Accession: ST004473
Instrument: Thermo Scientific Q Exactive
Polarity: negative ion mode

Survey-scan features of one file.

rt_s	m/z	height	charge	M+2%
1106	141.070	2.7e5	-	-
1106	78.981	9.1e4	-	-
1107	97.000	2.7e5	-	-
1108	98.974	1.6e5	-	-
1108	95.010	1.2e5	-	-
1108	96.939	2.3e5	-	-
1108	96.985	6.0e4	-	-
1110	140.964	2.4e5	-	-
1110	94.951	1.1e5	-	-
1110	78.937	9.0e4	-	-
1110	173.032	5.9e4	-	-
1110	96.939	2.7e5	-	-
1110	278.001	1.0e5	-	-
1110	145.042	9.0e4	-	-
1110	155.065	6.1e4	-	-
1112	96.960	1.8e5	-	-
1113	98.974	1.3e5	-	-
1113	121.031	7.5e4	-	-
1114	173.032	3.9e4	-	-
1115	97.000	2.6e5	-	-
1115	98.974	1.5e5	-	-
1115	155.065	5.8e4	-	-
1116	140.963	1.9e5	-	-
1116	96.960	1.8e5	-	-
1118	91.030	1.1e5	-	-
1118	145.154	8.0e4	-	-
1118	155.065	5.9e4	-	-
1118	96.985	5.8e4	-	-
1118	95.010	1.1e5	-	-
1119	141.070	1.7e5	-	-
1120	96.985	6.1e4	-	-
1122	97.000	2.7e5	-	-
1123	155.065	5.3e4	-	-
1124	96.939	2.5e5	-	-
1124	98.974	1.6e5	-	-
1125	96.960	1.9e5	-	-
1125	91.030	1.3e5	-	-
1125	121.031	6.5e4	-	-
1128	96.985	6.6e4	-	-
1130	96.960	1.8e5	-	-
1130	91.030	1.5e5	-	-
1131	95.011	9.0e4	-	-
1135	122.025	4.8e4	-	-
1136	97.000	2.2e5	-	-
1138	96.985	6.5e4	-	-
